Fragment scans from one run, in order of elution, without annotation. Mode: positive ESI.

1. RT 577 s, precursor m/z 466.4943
m/z 84.0878 (I=1334) / m/z 102.0861 (I=1027) / m/z 152.0104 (I=1294) / m/z 153.0170 (I=1212) / m/z 162.9986 (I=1129) / m/z 184.8980 (I=1478) / m/z 195.0994 (I=1355) / m/z 206.1188 (I=1129) / m/z 229.1137 (I=1232) / m/z 235.0669 (I=1560) / m/z 240.7246 (I=1129) / m/z 242.2434 (I=2546) / m/z 243.2418 (I=1027) / m/z 246.0339 (I=1232) / m/z 289.1246 (I=1068) / m/z 323.1495 (I=1273) / m/z 410.3828 (I=1212) / m/z 466.4961 (I=10000)

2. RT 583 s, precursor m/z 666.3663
m/z 191.1297 (I=1021) / m/z 197.1292 (I=947) / m/z 223.0509 (I=2471) / m/z 283.1195 (I=961) / m/z 283.2616 (I=977) / m/z 335.1829 (I=1835) / m/z 397.0588 (I=932) / m/z 433.1529 (I=2263) / m/z 453.1201 (I=1065) / m/z 509.1848 (I=3225) / m/z 510.1922 (I=1450) / m/z 565.2429 (I=1390) / m/z 566.2473 (I=1198) / m/z 621.0967 (I=977) / m/z 621.3106 (I=10000) / m/z 622.3083 (I=4319) / m/z 627.2054 (I=1198) / m/z 664.4548 (I=1627)

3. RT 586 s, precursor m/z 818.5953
m/z 86.0977 (I=949) / m/z 109.1043 (I=690) / m/z 124.9955 (I=1251) / m/z 133.0811 (I=701) / m/z 146.9771 (I=669) / m/z 183.9380 (I=679) / m/z 184.0728 (I=10000) / m/z 185.0765 (I=1262) / m/z 223.0524 (I=723) / m/z 269.0593 (I=669) / m/z 289.2536 (I=679) / m/z 358.7697 (I=679) / m/z 375.2321 (I=701) / m/z 385.3695 (I=723) / m/z 630.7604 (I=766) / m/z 760.5428 (I=745) / m/z 761.5164 (I=809) / m/z 815.4598 (I=712)

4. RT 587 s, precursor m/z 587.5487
m/z 109.0649 (I=1923) / m/z 144.0062 (I=1864) / m/z 177.0875 (I=1509) / m/z 181.0993 (I=1509) / m/z 184.8892 (I=3284) / m/z 241.1231 (I=1893) / m/z 242.8560 (I=1538) / m/z 251.9725 (I=1716) / m/z 269.8654 (I=1569) / m/z 274.9147 (I=2159) / m/z 281.3129 (I=1893) / m/z 285.8658 (I=1804) / m/z 285.9767 (I=1598) / m/z 296.9965 (I=2041) / m/z 365.1273 (I=1598) / m/z 526.9574 (I=1864) / m/z 529.3514 (I=2072) / m/z 587.5443 (I=10000)

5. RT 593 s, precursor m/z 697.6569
m/z 55.8956 (I=599) / m/z 125.0000 (I=847) / m/z 137.0920 (I=746) / m/z 143.1701 (I=610) / m/z 155.0081 (I=689) / m/z 184.0746 (I=1141) / m/z 219.2124 (I=723) / m/z 252.1903 (I=610) / m/z 266.2785 (I=610) / m/z 280.2603 (I=610) / m/z 296.8012 (I=678) / m/z 333.1392 (I=701) / m/z 339.7610 (I=689) / m/z 355.8388 (I=667) / m/z 360.3228 (I=10000) / m/z 361.3246 (I=4373) / m/z 362.1610 (I=972) / m/z 591.3884 (I=610)

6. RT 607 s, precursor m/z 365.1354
m/z 87.0130 (I=6265) / m/z 124.0879 (I=4614) / m/z 146.0961 (I=6592) / m/z 162.9960 (I=5166) / m/z 176.0886 (I=4504) / m/z 181.0909 (I=2747) / m/z 184.8879 (I=10000) / m/z 229.0806 (I=5054) / m/z 243.1240 (I=4285) / m/z 251.0514 (I=3845) / m/z 275.1185 (I=5713) / m/z 304.9937 (I=5054) / m/z 306.0918 (I=7144) / m/z 322.2210 (I=5273) / m/z 349.2019 (I=4395)

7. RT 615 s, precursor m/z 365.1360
m/z 122.8312 (I=4385) / m/z 184.8880 (I=10000) / m/z 205.9876 (I=3770) / m/z 222.1298 (I=4077) / m/z 225.1204 (I=3770) / m/z 230.9832 (I=5386) / m/z 278.2501 (I=3230) / m/z 279.1694 (I=3462) / m/z 282.1634 (I=3308) / m/z 299.3441 (I=2769) / m/z 307.1955 (I=2847) / m/z 320.7492 (I=4307) / m/z 322.0857 (I=3691) / m/z 322.1463 (I=4231) / m/z 322.2070 (I=5464) / m/z 350.3733 (I=3384) / m/z 353.1547 (I=2847) / m/z 363.3248 (I=4077)

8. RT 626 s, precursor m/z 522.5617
m/z 80.9481 (I=444) / m/z 107.9696 (I=459) / m/z 132.9887 (I=436) / m/z 174.1268 (I=536) / m/z 178.1131 (I=444) / m/z 184.8871 (I=704) / m/z 226.9502 (I=766) / m/z 252.8763 (I=735) / m/z 269.3110 (I=544) / m/z 270.2737 (I=965) / m/z 270.7745 (I=490) / m/z 273.1250 (I=459) / m/z 284.2917 (I=888) / m/z 325.1479 (I=590) / m/z 328.3568 (I=444) / m/z 395.8406 (I=444) / m/z 520.1310 (I=444) / m/z 522.5627 (I=10000)

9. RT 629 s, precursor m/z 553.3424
m/z 176.0665 (I=2410) / m/z 211.0403 (I=1638) / m/z 232.9822 (I=1638) / m/z 291.8701 (I=1566) / m/z 300.8118 (I=2048) / m/z 337.0918 (I=1494) / m/z 358.1568 (I=1591) / m/z 363.1969 (I=1903) / m/z 364.7974 (I=1494) / m/z 441.2193 (I=2869) / m/z 442.2203 (I=2722) / m/z 497.2764 (I=10000) / m/z 498.2809 (I=2434) / m/z 499.2704 (I=3374) / m/z 508.5756 (I=1663) / m/z 516.2886 (I=1591) / m/z 550.6205 (I=6650) / m/z 551.6223 (I=3445)

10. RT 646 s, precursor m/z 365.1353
m/z 82.9433 (I=7793) / m/z 90.9756 (I=10000) / m/z 110.0594 (I=4487) / m/z 147.0324 (I=5986) / m/z 153.0835 (I=4172) / m/z 158.9691 (I=4802) / m/z 159.9950 (I=4646) / m/z 162.0517 (I=5903) / m/z 172.0915 (I=5195) / m/z 176.1019 (I=5513) / m/z 183.1433 (I=4646) / m/z 184.8962 (I=4331) / m/z 202.0550 (I=4802) / m/z 214.9332 (I=4724) / m/z 219.1004 (I=4646) / m/z 227.9329 (I=4568) / m/z 341.3932 (I=4487) / m/z 346.4106 (I=4409)

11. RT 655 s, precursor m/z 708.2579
m/z 86.1012 (I=1503) / m/z 113.1294 (I=1580) / m/z 184.0758 (I=1908) / m/z 270.9696 (I=1310) / m/z 299.0205 (I=1368) / m/z 333.0638 (I=1292) / m/z 424.1931 (I=1522) / m/z 433.7990 (I=1310) / m/z 595.8721 (I=1445) / m/z 611.1591 (I=1214) / m/z 667.2335 (I=10000) / m/z 667.4700 (I=1638) / m/z 668.2388 (I=4722) / m/z 669.2311 (I=5493) / m/z 670.2433 (I=4470) / m/z 671.2090 (I=1561) / m/z 686.2420 (I=1194) / m/z 708.2600 (I=1445)

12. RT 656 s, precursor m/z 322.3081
m/z 97.0551 (I=1382) / m/z 110.0602 (I=1071) / m/z 124.0758 (I=1019) / m/z 147.0515 (I=812) / m/z 172.0860 (I=656) / m/z 180.1397 (I=1036) / m/z 184.8848 (I=1019) / m/z 186.1360 (I=743) / m/z 188.0312 (I=812) / m/z 201.1375 (I=760) / m/z 215.1340 (I=1053) / m/z 218.0685 (I=1174) / m/z 221.0967 (I=916) / m/z 222.1829 (I=984) / m/z 279.1591 (I=898) / m/z 290.2343 (I=1019) / m/z 320.1666 (I=743) / m/z 322.3094 (I=10000)

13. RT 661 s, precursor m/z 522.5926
m/z 83.0827 (I=1286) / m/z 97.0675 (I=1449) / m/z 134.9979 (I=1347) / m/z 146.9141 (I=1367) / m/z 148.0995 (I=1163) / m/z 158.9646 (I=1470) / m/z 162.0556 (I=1245) / m/z 175.0296 (I=1714) / m/z 190.0201 (I=1163) / m/z 240.9435 (I=1326) / m/z 270.3155 (I=2061) / m/z 272.8873 (I=1225) / m/z 283.9993 (I=1306) / m/z 295.8936 (I=1347) / m/z 406.1730 (I=1266) / m/z 491.9229 (I=1449) / m/z 520.5818 (I=2286) / m/z 522.5899 (I=10000)

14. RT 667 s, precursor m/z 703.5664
m/z 134.0200 (I=1889) / m/z 176.0625 (I=1586) / m/z 184.0726 (I=10000) / m/z 185.0792 (I=1737) / m/z 212.1463 (I=1612) / m/z 270.9720 (I=1763) / m/z 279.2579 (I=2367) / m/z 281.0880 (I=1737) / m/z 290.9416 (I=1586) / m/z 331.1556 (I=1662) / m/z 338.2694 (I=1713) / m/z 342.8661 (I=2341) / m/z 352.8693 (I=1687) / m/z 570.4051 (I=1636) / m/z 635.1732 (I=1612) / m/z 651.2026 (I=2040) / m/z 667.2343 (I=4885) / m/z 703.5698 (I=3224)

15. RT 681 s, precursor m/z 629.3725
m/z 146.9893 (I=672) / m/z 162.0524 (I=1113) / m/z 190.0188 (I=630) / m/z 206.9021 (I=683) / m/z 216.9196 (I=693) / m/z 226.9508 (I=1503) / m/z 231.0502 (I=620) / m/z 274.8984 (I=672) / m/z 281.9603 (I=641) / m/z 312.8560 (I=662) / m/z 326.0873 (I=672) / m/z 339.3034 (I=630) / m/z 356.9236 (I=672) / m/z 558.4988 (I=778) / m/z 572.9944 (I=756) / m/z 609.4505 (I=641) / m/z 627.1066 (I=672) / m/z 629.3726 (I=10000)

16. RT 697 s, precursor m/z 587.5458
m/z 87.9799 (I=1270) / m/z 90.9789 (I=1598) / m/z 116.0532 (I=1356) / m/z 132.8218 (I=1532) / m/z 158.9616 (I=4771) / m/z 159.0031 (I=1685) / m/z 192.0652 (I=1444) / m/z 216.8812 (I=1816) / m/z 216.9263 (I=2035) / m/z 282.2658 (I=1378) / m/z 298.9002 (I=1334) / m/z 333.2328 (I=1598) / m/z 359.1569 (I=1466) / m/z 474.3667 (I=1816) / m/z 475.3284 (I=1444) / m/z 487.0103 (I=1422) / m/z 585.2778 (I=1334) / m/z 587.5463 (I=10000)

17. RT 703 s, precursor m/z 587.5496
m/z 80.9461 (I=1043) / m/z 104.0136 (I=1342) / m/z 109.0713 (I=909) / m/z 111.0106 (I=850) / m/z 120.0014 (I=894) / m/z 132.9884 (I=864) / m/z 162.0462 (I=790) / m/z 175.0320 (I=1685) / m/z 190.9270 (I=880) / m/z 196.8700 (I=864) / m/z 200.9635 (I=1118) / m/z 211.0576 (I=939) / m/z 216.9243 (I=1058) / m/z 226.9497 (I=1699) / m/z 242.8490 (I=834) / m/z 360.9878 (I=820) / m/z 374.8246 (I=790) / m/z 587.5474 (I=10000)

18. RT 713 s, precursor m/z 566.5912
m/z 90.9769 (I=1245) / m/z 162.0429 (I=1263) / m/z 162.9958 (I=1469) / m/z 184.0263 (I=1263) / m/z 198.2242 (I=1320) / m/z 202.9910 (I=1263) / m/z 226.9528 (I=2249) / m/z 233.0205 (I=2063) / m/z 281.2905 (I=2007) / m/z 281.3386 (I=1263) / m/z 282.2769 (I=8066) / m/z 282.3123 (I=1487) / m/z 283.2767 (I=3569) / m/z 299.3043 (I=3569) / m/z 309.3327 (I=2527) / m/z 310.3104 (I=10000) / m/z 311.3108 (I=1636) / m/z 564.6047 (I=1989)

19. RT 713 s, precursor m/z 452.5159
m/z 82.9449 (I=1160) / m/z 90.9768 (I=2544) / m/z 128.1035 (I=1210) / m/z 152.0102 (I=1185) / m/z 187.0319 (I=1185) / m/z 190.9206 (I=1210) / m/z 192.0347 (I=1581) / m/z 199.0058 (I=1803) / m/z 216.9191 (I=2715) / m/z 228.2656 (I=1456) / m/z 229.1284 (I=1482) / m/z 256.1351 (I=1260) / m/z 256.3006 (I=1777) / m/z 257.0872 (I=1185) / m/z 280.0829 (I=1260) / m/z 384.2764 (I=1284) / m/z 447.3509 (I=1729) / m/z 452.5140 (I=10000)

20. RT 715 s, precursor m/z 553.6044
m/z 120.0062 (I=1293) / m/z 134.0190 (I=1315) / m/z 177.1174 (I=1293) / m/z 190.0225 (I=1337) / m/z 205.1082 (I=1573) / m/z 216.9217 (I=2263) / m/z 220.9682 (I=1357) / m/z 254.2847 (I=2607) / m/z 288.9440 (I=1357) / m/z 298.3531 (I=1466) / m/z 299.1601 (I=1379) / m/z 308.1458 (I=1315) / m/z 508.4920 (I=1616) / m/z 508.5457 (I=10000) / m/z 509.5537 (I=4548) / m/z 534.5670 (I=1897) / m/z 550.6271 (I=1616) / m/z 551.6347 (I=2651)

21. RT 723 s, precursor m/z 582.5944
m/z 80.9480 (I=1571) / m/z 134.0187 (I=1293) / m/z 162.9983 (I=1385) / m/z 184.8887 (I=2125) / m/z 190.0136 (I=1362) / m/z 196.9121 (I=1548) / m/z 244.9480 (I=1639) / m/z 254.0411 (I=1501) / m/z 255.2402 (I=1339) / m/z 263.9584 (I=2678) / m/z 281.2924 (I=2240) / m/z 282.2798 (I=10000) / m/z 283.2770 (I=1478) / m/z 283.3044 (I=1432) / m/z 299.3060 (I=3765) / m/z 321.1350 (I=1385) / m/z 372.1627 (I=1339) / m/z 435.2515 (I=1339)

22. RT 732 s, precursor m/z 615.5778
m/z 87.0446 (I=991) / m/z 88.0452 (I=916) / m/z 105.0091 (I=961) / m/z 109.0740 (I=886) / m/z 109.0937 (I=916) / m/z 216.9211 (I=1456) / m/z 226.9541 (I=1351) / m/z 241.0455 (I=946) / m/z 286.9047 (I=946) / m/z 296.9685 (I=901) / m/z 298.9659 (I=931) / m/z 302.8347 (I=1036) / m/z 311.3345 (I=946) / m/z 345.2420 (I=991) / m/z 346.9913 (I=1021) / m/z 358.9423 (I=916) / m/z 385.4079 (I=1051) / m/z 615.5785 (I=10000)

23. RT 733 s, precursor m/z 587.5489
m/z 132.9825 (I=635) / m/z 133.0926 (I=535) / m/z 163.0396 (I=460) / m/z 164.9106 (I=535) / m/z 189.0198 (I=502) / m/z 198.8664 (I=477) / m/z 216.9213 (I=627) / m/z 226.9550 (I=518) / m/z 233.0214 (I=493) / m/z 244.9785 (I=527) / m/z 254.0437 (I=485) / m/z 261.0012 (I=669) / m/z 282.2774 (I=477) / m/z 356.2102 (I=502) / m/z 366.9911 (I=527) / m/z 371.9317 (I=518) / m/z 510.1138 (I=468) / m/z 587.5455 (I=10000)

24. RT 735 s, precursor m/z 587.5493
m/z 80.9497 (I=801) / m/z 85.9393 (I=726) / m/z 126.1162 (I=914) / m/z 155.9727 (I=789) / m/z 162.9927 (I=751) / m/z 184.8967 (I=826) / m/z 190.0167 (I=1089) / m/z 190.0601 (I=864) / m/z 215.9959 (I=726) / m/z 216.9243 (I=889) / m/z 226.9467 (I=1152) / m/z 278.9179 (I=914) / m/z 324.9937 (I=864) / m/z 390.8688 (I=751) / m/z 400.8517 (I=789) / m/z 516.5147 (I=801) / m/z 539.3284 (I=739) / m/z 587.5521 (I=10000)

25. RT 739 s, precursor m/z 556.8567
m/z 86.9947 (I=5493) / m/z 90.9768 (I=4155) / m/z 158.9649 (I=8594) / m/z 160.0279 (I=4297) / m/z 176.0646 (I=4436) / m/z 184.9828 (I=4365) / m/z 205.0417 (I=5283) / m/z 216.9210 (I=10000) / m/z 217.0867 (I=5562) / m/z 226.2585 (I=4648) / m/z 226.9520 (I=8027) / m/z 239.1392 (I=4507) / m/z 270.2966 (I=4297) / m/z 271.2681 (I=4436) / m/z 281.2929 (I=4226) / m/z 282.2742 (I=4719) / m/z 304.8207 (I=4365) / m/z 509.5457 (I=8311)

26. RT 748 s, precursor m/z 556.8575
m/z 90.9742 (I=5083) / m/z 111.0565 (I=5322) / m/z 132.9847 (I=5244) / m/z 157.0467 (I=4517) / m/z 162.0459 (I=4758) / m/z 175.0379 (I=5244) / m/z 196.8613 (I=4517) / m/z 207.0160 (I=5806) / m/z 216.9214 (I=5889) / m/z 223.0672 (I=4919) / m/z 226.9492 (I=10000) / m/z 231.2464 (I=4517) / m/z 233.0152 (I=4517) / m/z 264.8563 (I=4678) / m/z 269.3267 (I=5083) / m/z 508.5542 (I=7417) / m/z 510.5446 (I=5322) / m/z 555.0444 (I=5161)

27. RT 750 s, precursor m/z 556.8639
m/z 90.9814 (I=5601) / m/z 120.0014 (I=4468) / m/z 130.0984 (I=4397) / m/z 161.0178 (I=4468) / m/z 162.0473 (I=3972) / m/z 167.1185 (I=4751) / m/z 204.0496 (I=4043) / m/z 216.9214 (I=10000) / m/z 218.9232 (I=6948) / m/z 226.9574 (I=9858) / m/z 230.9867 (I=4609) / m/z 250.9733 (I=3972) / m/z 270.2902 (I=3901) / m/z 284.0136 (I=3831) / m/z 313.2956 (I=3901) / m/z 386.9754 (I=4468) / m/z 496.0025 (I=4114) / m/z 554.4303 (I=4326)

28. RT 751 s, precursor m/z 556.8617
m/z 82.9436 (I=3386) / m/z 98.9198 (I=3708) / m/z 107.9634 (I=3171) / m/z 135.1510 (I=2903) / m/z 147.0111 (I=3171) / m/z 148.0155 (I=3440) / m/z 158.9715 (I=3225) / m/z 208.9001 (I=2795) / m/z 226.9488 (I=10000) / m/z 270.2807 (I=3655) / m/z 275.0931 (I=3064) / m/z 284.9091 (I=2849) / m/z 299.3139 (I=3601) / m/z 300.3190 (I=3225) / m/z 315.9864 (I=3765) / m/z 316.3505 (I=2795) / m/z 318.0074 (I=3818) / m/z 508.5497 (I=3333)

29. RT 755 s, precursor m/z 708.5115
m/z 200.9519 (I=911) / m/z 216.9175 (I=938) / m/z 226.9511 (I=1943) / m/z 276.0067 (I=1086) / m/z 298.9707 (I=1649) / m/z 303.3195 (I=978) / m/z 322.3037 (I=1032) / m/z 340.9603 (I=938) / m/z 495.2677 (I=6567) / m/z 495.3619 (I=1207) / m/z 496.2603 (I=1823) / m/z 551.3281 (I=4934) / m/z 552.3290 (I=2373) / m/z 553.3293 (I=1287) / m/z 607.3911 (I=10000) / m/z 608.3965 (I=4290) / m/z 663.4551 (I=4746) / m/z 664.4533 (I=3579)

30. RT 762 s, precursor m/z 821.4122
m/z 153.0861 (I=1428) / m/z 153.1052 (I=1252) / m/z 155.1204 (I=1350) / m/z 157.1365 (I=1467) / m/z 158.0948 (I=1076) / m/z 162.0985 (I=2485) / m/z 163.1004 (I=1174) / m/z 164.1166 (I=1174) / m/z 184.0713 (I=2310) / m/z 216.9197 (I=1937) / m/z 310.9388 (I=1116) / m/z 415.0723 (I=1155) / m/z 541.1016 (I=1428) / m/z 546.8602 (I=1174) / m/z 635.5450 (I=1116) / m/z 685.4310 (I=10000) / m/z 686.4331 (I=7632) / m/z 687.4414 (I=2133)

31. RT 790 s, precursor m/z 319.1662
m/z 92.1225 (I=1381) / m/z 107.0604 (I=1164) / m/z 137.1013 (I=1124) / m/z 162.0638 (I=1144) / m/z 163.1259 (I=1381) / m/z 212.1078 (I=1322) / m/z 213.1131 (I=2505) / m/z 213.1506 (I=1282) / m/z 222.0856 (I=1105) / m/z 236.1037 (I=1124) / m/z 237.1094 (I=2466) / m/z 261.1173 (I=1046) / m/z 263.1169 (I=1203) / m/z 278.1363 (I=1499) / m/z 279.1472 (I=1243) / m/z 289.1117 (I=1440) / m/z 317.1390 (I=1046) / m/z 319.1659 (I=10000)

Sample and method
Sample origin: Homo sapiens
MS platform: maXis
Method: C18 reversed-phase, positive ESI, maXis qTOF
Material: sputum
Project: Cross Sectional CF Sputum Samples
